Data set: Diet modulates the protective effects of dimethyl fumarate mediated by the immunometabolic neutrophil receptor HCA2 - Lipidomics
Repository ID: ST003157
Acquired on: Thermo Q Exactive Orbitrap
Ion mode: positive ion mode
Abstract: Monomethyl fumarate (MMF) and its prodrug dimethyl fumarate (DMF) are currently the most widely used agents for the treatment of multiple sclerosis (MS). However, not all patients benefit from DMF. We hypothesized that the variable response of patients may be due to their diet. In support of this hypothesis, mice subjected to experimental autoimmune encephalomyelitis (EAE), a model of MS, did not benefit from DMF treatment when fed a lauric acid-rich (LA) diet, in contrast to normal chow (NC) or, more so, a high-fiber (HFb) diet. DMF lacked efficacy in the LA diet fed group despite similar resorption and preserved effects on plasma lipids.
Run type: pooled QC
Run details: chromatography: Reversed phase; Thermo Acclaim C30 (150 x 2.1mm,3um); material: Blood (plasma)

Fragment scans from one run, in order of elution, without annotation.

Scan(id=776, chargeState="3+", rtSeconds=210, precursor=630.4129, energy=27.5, data=[
    (133.087,415),
    (158.367,58),
    (177.112,238),
    (179.201,59),
    (195.385,68),
    (309.279,1000),
    (310.283,187),
    (443.330,77),
    (698.915,100),
    (1444.183,107)
])

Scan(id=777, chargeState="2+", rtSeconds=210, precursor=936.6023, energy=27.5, data=[
    (133.086,271),
    (151.246,12),
    (155.070,26),
    (177.112,93),
    (179.458,17),
    (185.064,19),
    (197.066,19),
    (252.888,19),
    (283.176,35),
    (287.151,22),
    (291.269,21),
    (309.279,1000),
    (310.284,38)
])

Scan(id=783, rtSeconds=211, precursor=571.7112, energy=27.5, data=[
    (91.953,421),
    (104.107,1000),
    (146.982,217),
    (165.065,118),
    (165.982,111),
    (214.120,132),
    (512.284,581)
])

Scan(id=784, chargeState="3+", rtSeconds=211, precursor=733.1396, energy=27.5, data=[
    (153.126,55),
    (163.841,59),
    (177.112,218),
    (233.101,65),
    (268.053,63),
    (309.279,1000),
    (309.310,86),
    (310.285,195),
    (331.124,67),
    (549.950,96),
    (640.323,89),
    (736.295,83),
    (1371.037,91),
    (1972.076,105)
])

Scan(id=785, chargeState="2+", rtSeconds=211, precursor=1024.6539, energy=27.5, data=[
    (244.342,237),
    (273.228,240),
    (280.039,245),
    (297.527,248),
    (299.558,227),
    (309.280,1000),
    (309.651,252),
    (405.779,279),
    (605.602,310),
    (1013.239,348),
    (1119.544,344),
    (1128.130,315),
    (1420.882,396),
    (1913.835,418)
])

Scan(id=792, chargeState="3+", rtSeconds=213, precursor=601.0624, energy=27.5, data=[
    (125.425,229),
    (133.086,337),
    (144.991,257),
    (161.174,273),
    (175.758,302),
    (193.161,268),
    (197.855,352),
    (220.580,350),
    (281.001,334),
    (297.176,349),
    (309.280,1000),
    (561.631,452),
    (631.094,450)
])

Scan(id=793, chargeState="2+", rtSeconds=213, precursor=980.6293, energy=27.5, data=[
    (172.663,66),
    (177.112,105),
    (309.280,1000),
    (310.284,126),
    (310.585,85),
    (327.604,81),
    (365.731,87),
    (460.760,93),
    (1293.656,106),
    (1306.479,135),
    (1877.590,128)
])

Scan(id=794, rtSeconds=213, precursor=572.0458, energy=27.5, data=[
    (60.085,242),
    (68.984,261),
    (79.928,321),
    (91.954,583),
    (104.108,1000),
    (184.074,900),
    (468.118,353),
    (500.965,307),
    (519.974,306)
])

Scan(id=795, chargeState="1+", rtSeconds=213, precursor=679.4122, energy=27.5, data=[
    (79.885,59),
    (89.060,84),
    (91.952,289),
    (344.182,70),
    (396.275,74),
    (526.262,62),
    (679.422,1000)
])

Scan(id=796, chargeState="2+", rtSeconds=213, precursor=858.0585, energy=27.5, data=[
    (133.086,301),
    (135.142,103),
    (177.113,131),
    (189.057,113),
    (192.585,113),
    (194.166,110),
    (214.262,102),
    (216.814,117),
    (267.044,125),
    (283.264,1000),
    (284.268,168),
    (295.315,132),
    (664.222,174),
    (1592.417,189)
])

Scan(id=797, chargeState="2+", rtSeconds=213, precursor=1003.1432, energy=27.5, data=[
    (152.757,114),
    (309.279,1000),
    (310.285,274),
    (311.256,172),
    (373.985,218),
    (648.824,202),
    (688.979,207),
    (749.508,203),
    (791.700,225),
    (835.049,207),
    (1187.513,260),
    (1310.275,238),
    (1667.733,234)
])

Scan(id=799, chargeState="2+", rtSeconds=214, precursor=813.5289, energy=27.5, data=[
    (121.663,47),
    (122.519,40),
    (133.086,258),
    (139.232,51),
    (146.908,56),
    (155.074,65),
    (177.112,63),
    (283.264,1000),
    (294.508,70),
    (381.685,76),
    (533.305,73),
    (1009.701,101),
    (1067.012,123),
    (1521.561,99)
])

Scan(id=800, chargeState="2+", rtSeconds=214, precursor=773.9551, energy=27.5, data=[
    (111.044,138),
    (122.822,53),
    (133.086,1000),
    (177.112,301),
    (199.097,113),
    (217.771,65),
    (254.140,72),
    (254.530,76),
    (309.279,846),
    (340.331,93),
    (371.231,94),
    (387.964,87)
])

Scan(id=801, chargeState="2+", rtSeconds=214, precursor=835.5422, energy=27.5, data=[
    (133.086,101),
    (144.287,111),
    (148.435,82),
    (154.327,84),
    (158.321,75),
    (177.113,103),
    (283.264,1000),
    (289.319,105),
    (343.352,106),
    (567.460,155),
    (1342.460,156)
])

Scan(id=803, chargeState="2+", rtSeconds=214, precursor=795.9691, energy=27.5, data=[
    (113.060,55),
    (133.086,607),
    (155.070,64),
    (177.112,198),
    (221.140,59),
    (239.149,72),
    (309.280,1000),
    (340.321,69),
    (349.769,71),
    (580.885,70),
    (677.961,69),
    (710.601,75),
    (1146.617,94),
    (1321.675,104)
])

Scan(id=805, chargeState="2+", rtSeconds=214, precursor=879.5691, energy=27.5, data=[
    (133.086,307),
    (177.932,187),
    (220.142,201),
    (253.374,216),
    (283.264,1000),
    (345.025,232),
    (348.317,209),
    (856.064,279),
    (890.371,306),
    (925.178,294),
    (1070.446,282),
    (1079.203,282),
    (1349.068,321)
])

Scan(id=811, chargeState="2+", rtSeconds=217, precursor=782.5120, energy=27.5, data=[
    (111.044,27),
    (131.071,30),
    (133.086,362),
    (155.070,33),
    (177.113,103),
    (199.098,31),
    (239.148,42),
    (283.176,28),
    (287.150,36),
    (309.279,1000),
    (310.285,43),
    (327.201,29),
    (331.178,36),
    (419.230,41)
])

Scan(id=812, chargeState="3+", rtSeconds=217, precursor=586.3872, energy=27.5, data=[
    (157.516,513),
    (163.653,478),
    (246.072,617),
    (262.712,730),
    (287.899,643),
    (414.181,649),
    (884.617,858),
    (1169.514,1000)
])

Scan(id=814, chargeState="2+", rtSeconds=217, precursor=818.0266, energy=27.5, data=[
    (113.468,28),
    (133.086,396),
    (151.246,35),
    (155.070,37),
    (177.112,121),
    (207.012,43),
    (239.151,64),
    (287.210,47),
    (309.279,1000),
    (310.283,285),
    (543.471,58),
    (600.585,63),
    (994.370,58)
])

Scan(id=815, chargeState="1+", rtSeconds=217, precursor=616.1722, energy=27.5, data=[
    (61.907,11),
    (63.008,6),
    (89.060,19),
    (91.952,27),
    (133.087,7),
    (226.944,8),
    (309.283,14),
    (339.096,8),
    (557.166,295),
    (616.179,1000)
])

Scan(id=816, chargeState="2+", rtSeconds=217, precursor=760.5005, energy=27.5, data=[
    (111.045,60),
    (131.070,50),
    (133.086,571),
    (137.059,41),
    (177.112,151),
    (239.149,50),
    (283.178,42),
    (283.263,64),
    (287.148,51),
    (309.279,1000),
    (310.286,156),
    (331.174,50),
    (858.493,38),
    (1047.956,39)
])

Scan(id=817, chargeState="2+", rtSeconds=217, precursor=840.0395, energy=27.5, data=[
    (133.086,323),
    (145.511,29),
    (177.112,86),
    (181.830,37),
    (273.725,50),
    (295.349,46),
    (309.280,1000),
    (347.375,51),
    (375.206,50),
    (595.909,62),
    (947.010,61),
    (1365.753,66)
])

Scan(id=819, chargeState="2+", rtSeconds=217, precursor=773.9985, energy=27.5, data=[
    (111.044,82),
    (126.908,43),
    (133.087,421),
    (137.059,66),
    (177.112,140),
    (182.758,46),
    (183.096,44),
    (197.218,47),
    (309.279,1000),
    (471.749,61),
    (548.540,61),
    (701.723,66),
    (979.377,81),
    (996.475,72)
])

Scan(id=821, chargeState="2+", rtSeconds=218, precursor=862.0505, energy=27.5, data=[
    (124.513,43),
    (132.365,45),
    (133.087,180),
    (177.112,85),
    (178.597,58),
    (180.516,59),
    (200.789,64),
    (219.629,72),
    (263.151,67),
    (283.178,91),
    (292.068,74),
    (309.280,1000),
    (325.571,74),
    (340.366,88)
])

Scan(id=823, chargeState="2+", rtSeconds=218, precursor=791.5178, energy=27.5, data=[
    (126.945,90),
    (129.773,111),
    (133.086,342),
    (176.058,113),
    (188.557,127),
    (196.965,135),
    (213.582,136),
    (283.264,1000),
    (419.796,181),
    (594.795,170),
    (1066.049,253)
])

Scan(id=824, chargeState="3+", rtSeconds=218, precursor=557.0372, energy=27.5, data=[
    (130.604,449),
    (135.685,494),
    (146.830,416),
    (159.408,511),
    (302.272,690),
    (321.876,674),
    (414.123,652),
    (425.613,753),
    (781.381,793),
    (781.860,803),
    (784.890,808),
    (1309.990,1000),
    (1587.467,967)
])

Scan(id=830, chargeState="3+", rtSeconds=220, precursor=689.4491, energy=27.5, data=[
    (162.956,198),
    (164.943,200),
    (309.279,1000),
    (999.356,474),
    (1622.036,404),
    (1651.354,433)
])

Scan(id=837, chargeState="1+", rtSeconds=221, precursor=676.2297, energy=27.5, data=[
    (91.951,22),
    (557.166,91),
    (616.179,1000),
    (657.204,22)
])

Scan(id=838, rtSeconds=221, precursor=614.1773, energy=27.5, data=[
    (87.996,51),
    (89.060,113),
    (91.079,58),
    (91.953,87),
    (133.087,71),
    (275.126,51),
    (279.760,54),
    (509.468,70),
    (517.632,65),
    (555.169,97),
    (597.359,53),
    (614.185,1000)
])

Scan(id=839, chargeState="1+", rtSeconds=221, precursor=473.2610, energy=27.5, data=[
    (91.950,1000),
    (91.955,399),
    (100.139,266),
    (119.109,323),
    (133.130,305),
    (146.983,385),
    (223.224,335),
    (324.981,331),
    (473.266,892)
])

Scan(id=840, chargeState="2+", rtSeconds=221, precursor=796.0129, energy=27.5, data=[
    (133.087,305),
    (133.094,53),
    (177.113,127),
    (231.533,61),
    (238.986,53),
    (303.150,55),
    (305.974,68),
    (309.279,1000),
    (309.314,65),
    (310.283,179),
    (658.048,65),
    (738.940,66),
    (964.696,83),
    (983.213,71)
])

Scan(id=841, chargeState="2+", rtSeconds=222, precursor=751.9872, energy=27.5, data=[
    (128.752,66),
    (133.086,597),
    (133.733,67),
    (177.113,131),
    (185.148,66),
    (201.323,65),
    (239.153,73),
    (294.454,75),
    (309.280,1000),
    (461.613,70),
    (966.128,80),
    (1026.594,96),
    (1101.393,79)
])

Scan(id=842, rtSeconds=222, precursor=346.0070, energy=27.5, data=[
    (91.953,679),
    (122.973,392),
    (146.020,390),
    (179.202,435),
    (211.129,426),
    (279.005,1000),
    (291.973,820),
    (301.994,977),
    (324.375,407)
])

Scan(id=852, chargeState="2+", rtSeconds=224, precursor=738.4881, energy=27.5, data=[
    (131.789,40),
    (133.086,395),
    (155.072,49),
    (177.114,133),
    (184.201,40),
    (239.150,40),
    (243.125,46),
    (287.151,44),
    (309.280,1000),
    (309.314,58),
    (419.225,44),
    (568.418,44),
    (921.477,40),
    (1304.494,49)
])

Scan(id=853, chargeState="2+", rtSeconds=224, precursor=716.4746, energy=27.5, data=[
    (101.267,83),
    (117.091,88),
    (127.186,79),
    (133.086,397),
    (177.113,172),
    (184.074,131),
    (294.509,78),
    (309.279,1000),
    (378.167,80),
    (441.999,108),
    (485.949,85),
    (559.441,86),
    (632.659,79),
    (781.780,92)
])

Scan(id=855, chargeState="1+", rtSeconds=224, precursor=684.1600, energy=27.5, data=[
    (59.071,291),
    (91.951,486),
    (235.249,316),
    (243.000,335),
    (521.142,1000),
    (594.174,601),
    (656.166,479)
])

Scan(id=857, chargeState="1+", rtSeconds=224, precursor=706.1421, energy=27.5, data=[
    (77.969,445),
    (91.950,1000),
    (116.013,344),
    (184.075,906),
    (280.251,345),
    (407.772,336),
    (478.936,389),
    (576.119,353),
    (678.152,757)
])

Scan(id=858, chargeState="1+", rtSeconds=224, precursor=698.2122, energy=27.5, data=[
    (84.949,355),
    (91.948,637),
    (91.954,706),
    (120.156,449),
    (457.544,450),
    (493.112,390),
    (521.142,1000),
    (561.815,429),
    (594.173,562),
    (653.426,382)
])

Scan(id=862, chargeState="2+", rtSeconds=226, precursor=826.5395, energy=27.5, data=[
    (133.087,270),
    (177.112,111),
    (177.357,31),
    (287.149,32),
    (294.629,31),
    (308.931,45),
    (309.280,1000),
    (310.284,36),
    (382.544,31),
    (405.747,31),
    (793.725,42),
    (857.226,35),
    (1302.280,39),
    (1547.064,45)
])

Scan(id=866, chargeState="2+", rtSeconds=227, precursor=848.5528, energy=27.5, data=[
    (133.086,302),
    (134.613,37),
    (142.922,40),
    (143.745,36),
    (176.713,50),
    (177.113,108),
    (298.568,57),
    (309.280,1000),
    (1096.374,76)
])

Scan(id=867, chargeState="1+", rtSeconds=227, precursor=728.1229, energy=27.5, data=[
    (240.263,491),
    (295.296,583),
    (356.999,558),
    (446.204,496),
    (521.141,829),
    (678.154,1000)
])

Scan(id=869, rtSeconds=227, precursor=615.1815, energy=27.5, data=[
    (62.585,193),
    (90.410,140),
    (151.404,194),
    (318.466,197),
    (416.244,182),
    (563.097,177),
    (615.187,1000)
])

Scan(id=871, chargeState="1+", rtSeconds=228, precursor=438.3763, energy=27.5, data=[
    (60.035,480),
    (88.938,598),
    (89.060,595),
    (91.101,537),
    (91.950,1000),
    (91.955,933),
    (118.942,723),
    (124.968,649),
    (159.145,598),
    (163.873,610),
    (301.685,677)
])

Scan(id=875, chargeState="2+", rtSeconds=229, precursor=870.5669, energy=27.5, data=[
    (133.086,443),
    (175.097,106),
    (177.113,109),
    (228.102,112),
    (239.248,144),
    (267.517,139),
    (309.280,1000),
    (310.283,191),
    (311.297,294),
    (358.997,152),
    (463.793,159),
    (574.338,154),
    (763.064,175),
    (1326.867,171)
])

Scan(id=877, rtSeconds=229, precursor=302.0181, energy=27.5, data=[
    (58.090,224),
    (60.963,226),
    (91.953,381),
    (112.100,1000),
    (122.119,265)
])

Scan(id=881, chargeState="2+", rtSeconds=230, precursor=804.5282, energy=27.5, data=[
    (113.766,87),
    (115.945,81),
    (117.091,87),
    (133.086,780),
    (152.080,85),
    (152.741,95),
    (177.112,295),
    (212.904,120),
    (294.377,136),
    (309.279,1000),
    (310.284,177),
    (483.974,144),
    (526.617,149),
    (756.527,165)
])

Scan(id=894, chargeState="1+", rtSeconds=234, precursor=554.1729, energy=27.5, data=[
    (84.029,389),
    (89.060,497),
    (91.952,771),
    (103.039,1000),
    (104.107,481),
    (160.917,426),
    (164.962,368),
    (272.704,460),
    (378.069,412)
])

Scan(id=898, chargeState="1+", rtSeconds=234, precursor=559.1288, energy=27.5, data=[
    (88.091,253),
    (91.952,405),
    (104.108,271),
    (136.886,242),
    (142.992,280),
    (252.226,262),
    (404.819,267),
    (411.894,283),
    (531.208,267),
    (559.134,1000)
])

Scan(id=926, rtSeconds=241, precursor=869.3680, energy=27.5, data=[
    (91.949,156),
    (104.107,928),
    (118.988,65),
    (184.074,1000),
    (201.008,70),
    (340.741,79),
    (506.360,181),
    (524.372,675)
])

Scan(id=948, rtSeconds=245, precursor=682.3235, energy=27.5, data=[
    (91.953,1000),
    (92.903,309),
    (104.108,674),
    (196.839,333),
    (244.727,366),
    (391.909,351),
    (473.147,412),
    (487.281,831)
])

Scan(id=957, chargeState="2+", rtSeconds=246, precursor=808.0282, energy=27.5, data=[
    (169.189,353),
    (187.765,392),
    (257.012,419),
    (308.499,569),
    (388.366,485),
    (487.285,774),
    (546.357,1000),
    (643.195,628),
    (716.666,595)
])

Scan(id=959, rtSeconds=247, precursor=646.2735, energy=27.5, data=[
    (86.097,591),
    (91.952,1000),
    (203.009,835),
    (248.923,374),
    (262.082,699),
    (305.982,500),
    (445.160,480),
    (543.180,979),
    (630.825,392)
])

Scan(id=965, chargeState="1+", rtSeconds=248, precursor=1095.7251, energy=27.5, data=[
    (91.952,1000),
    (104.107,767),
    (121.987,182),
    (343.757,182),
    (487.278,407),
    (513.296,339),
    (638.068,195),
    (1072.805,218)
])

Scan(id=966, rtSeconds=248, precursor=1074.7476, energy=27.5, data=[
    (74.968,318),
    (91.947,417),
    (91.953,1000),
    (104.108,820),
    (184.075,746),
    (211.768,338),
    (842.787,428),
    (916.347,390),
    (1004.712,468)
])

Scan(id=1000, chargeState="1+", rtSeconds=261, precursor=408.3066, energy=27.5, data=[
    (55.943,222),
    (81.019,906),
    (90.958,285),
    (91.949,649),
    (97.073,283),
    (250.178,1000),
    (262.876,277),
    (266.173,407),
    (274.288,309),
    (315.294,283)
])

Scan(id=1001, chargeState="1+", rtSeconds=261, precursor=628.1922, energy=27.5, data=[
    (91.949,756),
    (102.040,353),
    (104.107,363),
    (119.946,288),
    (125.993,275),
    (255.731,323),
    (345.190,334),
    (355.071,1000),
    (411.175,324)
])

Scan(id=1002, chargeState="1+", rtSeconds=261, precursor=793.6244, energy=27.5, data=[
    (76.895,539),
    (81.019,711),
    (91.953,1000),
    (238.063,533),
    (584.151,522),
    (650.589,542)
])

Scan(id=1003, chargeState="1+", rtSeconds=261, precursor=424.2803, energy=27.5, data=[
    (60.892,785),
    (61.905,565),
    (91.950,1000),
    (217.957,942),
    (278.192,754),
    (282.823,809),
    (338.363,827)
])

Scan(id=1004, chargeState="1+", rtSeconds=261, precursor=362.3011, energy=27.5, data=[
    (50.030,33),
    (91.950,70),
    (110.041,44),
    (362.304,1000)
])

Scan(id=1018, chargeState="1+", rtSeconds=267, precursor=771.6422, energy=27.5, data=[
    (57.971,835),
    (61.008,850),
    (65.894,694),
    (71.997,998),
    (91.953,938),
    (99.067,885),
    (220.932,870),
    (295.281,971),
    (535.037,1000),
    (619.814,911)
])
